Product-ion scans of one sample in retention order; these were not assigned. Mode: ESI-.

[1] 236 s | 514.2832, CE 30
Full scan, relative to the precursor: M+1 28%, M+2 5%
m/z Intensity
166.0175 5
514.2817 999

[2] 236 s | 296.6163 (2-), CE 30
m/z Intensity
71.0137 12
79.9571 10
80.9652 7
85.0295 6
96.9600 40
101.0242 23
115.0400 6
163.0608 64
296.6160 999
496.2724 30
497.2780 10

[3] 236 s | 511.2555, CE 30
m/z Intensity
56.9196 21
87.0085 5
218.1190 7
331.0817 16
511.2546 999

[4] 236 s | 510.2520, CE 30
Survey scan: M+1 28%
m/z Intensity
56.6957 43
510.2509 999

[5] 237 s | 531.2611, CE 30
m/z Intensity
59.0323 906
80.9652 290
449.2823 999

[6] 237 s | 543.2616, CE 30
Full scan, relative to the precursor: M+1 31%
m/z Intensity
61.9883 5
79.9571 9
80.9650 42
96.9598 16
125.8730 28
127.8707 19
154.0615 13
379.2463 5
461.2906 27
497.3324 7
543.2598 999

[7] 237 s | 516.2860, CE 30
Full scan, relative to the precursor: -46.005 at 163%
m/z Intensity
515.2863 115
516.0791 6
516.1221 6
516.2823 999
516.4867 7

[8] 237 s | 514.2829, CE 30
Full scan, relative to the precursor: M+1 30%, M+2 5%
m/z Intensity
514.0796 6
514.1260 5
514.2823 999
514.4830 8

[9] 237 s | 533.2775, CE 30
m/z Intensity
145.0979 253
489.3713 19
533.2725 999

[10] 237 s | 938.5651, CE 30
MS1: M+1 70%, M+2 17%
m/z Intensity
498.2510 37
514.2828 999
515.2851 70

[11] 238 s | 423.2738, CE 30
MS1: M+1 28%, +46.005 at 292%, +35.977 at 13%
m/z Intensity
377.2679 6
423.2729 999

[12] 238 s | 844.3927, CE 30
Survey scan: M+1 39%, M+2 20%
m/z Intensity
514.2827 999
515.2863 46

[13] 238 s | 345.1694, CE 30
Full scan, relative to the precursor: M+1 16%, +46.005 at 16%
m/z Intensity
79.9574 12
80.9653 23
101.0246 24
113.8626 6
133.8446 8
136.1157 7
243.1383 40
265.1926 18
271.1336 10
271.1943 9
283.0977 9
301.1813 13
328.1224 18
345.1715 999

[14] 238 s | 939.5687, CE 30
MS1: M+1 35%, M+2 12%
m/z Intensity
514.2830 999
515.2855 595
516.2841 42

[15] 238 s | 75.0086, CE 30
m/z Intensity
72.9929 17
75.0086 999

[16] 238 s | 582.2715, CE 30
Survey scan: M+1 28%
m/z Intensity
514.2829 999
515.2869 54

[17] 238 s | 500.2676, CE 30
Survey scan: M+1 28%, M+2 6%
m/z Intensity
122.9755 8
500.2663 999

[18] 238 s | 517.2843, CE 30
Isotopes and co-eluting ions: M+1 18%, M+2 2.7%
m/z Intensity
516.2854 157
517.0799 6
517.2853 999
517.4897 7

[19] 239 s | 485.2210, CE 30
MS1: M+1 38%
m/z Intensity
53.9109 9
53.9143 44
59.0138 9
61.9883 20
79.9570 9
80.9652 40
96.9600 32
379.2476 13
403.2457 20
439.2687 310
440.2720 11
485.2188 999

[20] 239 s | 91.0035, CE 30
m/z Intensity
44.9981 999

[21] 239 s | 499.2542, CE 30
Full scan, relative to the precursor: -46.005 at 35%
m/z Intensity
75.0086 20
79.9574 10
80.9651 34
96.9595 12
122.9753 17
179.1507 8
406.2952 9
417.2277 16
423.2735 9
453.2466 60
499.2563 999

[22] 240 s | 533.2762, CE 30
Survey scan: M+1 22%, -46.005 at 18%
m/z Intensity
80.9653 8
96.9604 5
125.8722 7
145.0984 7
489.2851 9
497.3120 8
515.2668 5
533.2756 999

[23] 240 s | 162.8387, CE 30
m/z Intensity
59.0137 5
73.0294 6
91.0551 23
119.0500 5
162.8386 999

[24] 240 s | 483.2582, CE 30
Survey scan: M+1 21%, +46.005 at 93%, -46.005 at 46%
m/z Intensity
54.0652 35
61.9883 72
78.9590 74
79.9571 470
80.9649 605
96.9602 48
152.9961 88
171.0055 67
255.2317 92
285.0758 41
303.0857 37
315.0855 45
383.2222 66
391.1885 114
401.2334 326
419.2427 144
437.2513 999
438.2660 49

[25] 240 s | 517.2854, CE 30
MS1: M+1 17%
m/z Intensity
516.2855 193
517.0818 6
517.2852 999
517.4896 6

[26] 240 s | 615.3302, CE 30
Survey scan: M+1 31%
m/z Intensity
80.9650 8
96.9601 11
116.9288 6
487.2374 20
535.3743 231
536.3783 10
537.2982 15
568.1989 12
569.2059 83
569.3320 44
570.2034 51
597.2060 8
615.3311 999

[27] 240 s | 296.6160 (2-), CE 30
m/z Intensity
79.9571 6
80.9651 7
96.9599 47
163.0607 9
253.1438 8
296.6159 999
495.2596 6
496.2734 31
497.2791 12

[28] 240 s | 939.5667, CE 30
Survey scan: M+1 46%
m/z Intensity
513.2728 23
514.2829 999
515.2861 558
516.2841 52

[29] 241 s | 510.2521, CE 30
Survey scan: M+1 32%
m/z Intensity
56.6957 43
510.2508 999

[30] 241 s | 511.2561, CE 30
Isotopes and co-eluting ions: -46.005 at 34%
m/z Intensity
56.9196 169
80.9651 7
87.0082 7
128.0704 7
465.3198 12
511.2543 999

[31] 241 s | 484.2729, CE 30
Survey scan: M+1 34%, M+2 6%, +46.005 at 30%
m/z Intensity
439.2682 5
484.2715 999

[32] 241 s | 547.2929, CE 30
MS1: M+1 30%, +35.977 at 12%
m/z Intensity
60.8115 42
547.2925 999

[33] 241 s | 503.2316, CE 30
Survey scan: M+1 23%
m/z Intensity
55.9154 45
96.9599 30
503.2270 999

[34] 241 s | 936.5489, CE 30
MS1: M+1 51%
m/z Intensity
137.0244 23
512.2674 953
513.2703 82
514.2828 999
515.2861 92

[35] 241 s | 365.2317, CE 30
m/z Intensity
79.9573 83
80.9651 25
241.1345 31
285.1237 999
286.1270 90
365.2343 490

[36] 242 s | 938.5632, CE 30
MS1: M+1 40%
m/z Intensity
512.2677 51
513.2709 60
514.2822 999
515.2859 94
516.2849 27

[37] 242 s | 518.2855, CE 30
m/z Intensity
57.5886 33
518.2872 999

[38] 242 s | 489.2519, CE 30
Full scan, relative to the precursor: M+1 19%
m/z Intensity
80.9649 9
125.8732 10
327.2165 8
427.2837 5
445.2937 7
489.2498 999

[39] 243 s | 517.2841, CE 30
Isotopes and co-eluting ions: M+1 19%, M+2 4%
m/z Intensity
516.2855 196
517.0815 6
517.2853 999
517.4896 7

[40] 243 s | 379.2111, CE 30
m/z Intensity
80.9650 100
253.1338 912
254.1372 45
379.2098 999

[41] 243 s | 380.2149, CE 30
m/z Intensity
80.9651 67
253.1341 138
254.1375 514
255.1397 23
334.2095 10
380.2144 999

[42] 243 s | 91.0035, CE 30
m/z Intensity
44.9981 999

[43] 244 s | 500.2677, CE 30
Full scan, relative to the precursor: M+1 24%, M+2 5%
m/z Intensity
61.9883 9
80.9650 5
500.2675 999

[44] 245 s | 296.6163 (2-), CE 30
m/z Intensity
79.9573 5
80.9652 8
96.9600 56
227.3194 9
253.1356 6
296.6160 999
495.2639 10
496.2712 41
497.2801 14

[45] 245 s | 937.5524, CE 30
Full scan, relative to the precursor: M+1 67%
m/z Intensity
137.0242 26
512.2676 999
513.2708 738
514.2807 975
515.2846 542
516.2827 39

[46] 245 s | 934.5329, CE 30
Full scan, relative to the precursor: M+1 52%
m/z Intensity
512.2670 999
513.2701 62

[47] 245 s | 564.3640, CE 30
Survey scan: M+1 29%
m/z Intensity
131.0822 29
521.3584 999
522.3621 68
547.3375 49
564.3687 548

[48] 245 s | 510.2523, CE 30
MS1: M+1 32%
m/z Intensity
56.6957 43
510.2508 999

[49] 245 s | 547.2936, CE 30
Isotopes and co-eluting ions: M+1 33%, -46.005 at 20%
m/z Intensity
60.8115 42
547.2926 999

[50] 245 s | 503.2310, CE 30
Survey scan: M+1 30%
m/z Intensity
55.9154 47
55.9228 7
61.9883 6
96.9599 14
429.2931 6
503.2257 999

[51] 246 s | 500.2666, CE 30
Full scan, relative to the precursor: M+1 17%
m/z Intensity
61.9882 7
80.9651 9
96.9597 11
124.0072 5
500.2682 999

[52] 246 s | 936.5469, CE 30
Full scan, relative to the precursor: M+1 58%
m/z Intensity
512.2672 999
513.2706 181
514.2769 209

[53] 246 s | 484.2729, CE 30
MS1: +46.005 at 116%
m/z Intensity
61.9882 26
80.9652 6
438.2568 6
439.2695 38
484.2728 999

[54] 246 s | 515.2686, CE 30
m/z Intensity
514.2799 364
515.0775 5
515.2817 999
515.4872 5

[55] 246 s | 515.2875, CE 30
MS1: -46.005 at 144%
m/z Intensity
57.1435 15
57.2551 29
515.2819 999

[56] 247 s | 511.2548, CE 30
m/z Intensity
56.9195 999
89.0241 32
128.0716 51
511.2541 636

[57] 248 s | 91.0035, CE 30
m/z Intensity
44.9981 999

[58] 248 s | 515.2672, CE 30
m/z Intensity
514.2795 324
515.0754 5
515.2809 999
515.4876 5

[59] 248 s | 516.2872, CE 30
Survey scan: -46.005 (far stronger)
m/z Intensity
515.2840 90
516.0733 6
516.2820 999
516.4850 5

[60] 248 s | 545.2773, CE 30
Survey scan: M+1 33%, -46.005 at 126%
m/z Intensity
80.9651 6
96.9600 22
545.2770 999

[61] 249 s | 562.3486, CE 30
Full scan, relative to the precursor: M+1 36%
m/z Intensity
131.0824 32
174.0879 28
494.3119 25
519.3426 999
520.3450 39
545.3212 57
562.3548 572

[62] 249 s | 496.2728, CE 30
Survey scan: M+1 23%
m/z Intensity
104.0349 10
152.9950 7
404.2784 13
433.3112 6
434.3077 6
465.3046 31
466.3064 34
496.2675 999

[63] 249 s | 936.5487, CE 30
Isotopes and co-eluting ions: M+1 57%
m/z Intensity
512.2676 466
513.2704 663
514.2771 999
515.2787 56

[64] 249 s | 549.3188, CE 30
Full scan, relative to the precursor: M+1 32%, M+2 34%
m/z Intensity
61.0364 34
74.0249 6
80.9653 21
104.0354 10
170.8892 6
387.2510 5
444.2758 8
462.2849 40
467.2787 11
485.2743 6
487.3172 57
503.2979 26
505.3264 13
513.1702 34
519.3065 255
520.3112 11
531.3081 22
549.3163 999

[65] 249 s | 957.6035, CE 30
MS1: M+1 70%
m/z Intensity
512.2673 34
533.3218 999
534.3260 70

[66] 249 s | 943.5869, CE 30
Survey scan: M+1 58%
m/z Intensity
423.2736 22
501.2966 51
519.3061 999
520.3095 64

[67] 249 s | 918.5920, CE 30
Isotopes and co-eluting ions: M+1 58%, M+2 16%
m/z Intensity
464.3006 29
494.3111 999
495.3150 76

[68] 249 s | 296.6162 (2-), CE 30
m/z Intensity
80.9650 7
96.9599 45
296.6158 999
494.2527 5
495.2643 11
496.2731 27
497.2782 12

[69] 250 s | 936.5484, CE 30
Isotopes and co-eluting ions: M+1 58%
m/z Intensity
512.2676 263
513.2704 392
514.2789 999
515.2802 58

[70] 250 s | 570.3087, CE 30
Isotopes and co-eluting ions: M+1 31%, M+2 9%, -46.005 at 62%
m/z Intensity
80.9650 8
124.0071 72
180.0662 7
463.2099 7
479.1949 18
512.2677 7
524.2003 8
525.1968 11
525.3050 6
533.3222 18
534.3251 41
570.3121 999

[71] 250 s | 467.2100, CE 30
m/z Intensity
80.9650 80
385.2372 454
403.2466 42
421.2581 999
422.2616 21
467.2094 174

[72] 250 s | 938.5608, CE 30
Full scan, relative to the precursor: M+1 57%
m/z Intensity
423.2746 31
512.2661 67
513.2708 138
514.2811 999
515.1718 53
515.2825 617
516.2791 36

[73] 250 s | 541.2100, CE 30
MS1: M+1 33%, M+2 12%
m/z Intensity
80.9651 33
96.9599 26
116.9283 999
117.0190 109
117.9281 23
411.2525 26
473.2516 21
506.1967 52
513.1111 21

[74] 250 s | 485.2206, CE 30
m/z Intensity
53.9144 42
61.9882 116
80.9650 23
96.9601 21
403.2476 70
421.2583 48
439.2690 999
440.2721 27
485.2157 991

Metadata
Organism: Mus musculus
Instrument: Thermo Orbitrap Exploris 120
Study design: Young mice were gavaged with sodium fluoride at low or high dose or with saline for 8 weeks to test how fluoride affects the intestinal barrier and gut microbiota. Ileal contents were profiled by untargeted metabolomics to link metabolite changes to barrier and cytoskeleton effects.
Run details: extract: 80% methanol-water; time: 8 weeks; strain: C57BL/6J; dose: 12 mg/kg; material: ileal contents; treatment: sodium fluoride (gavage)
Title: High fluoride exposure disrupts the intestinal microbiota and induces intestinal barrier damage
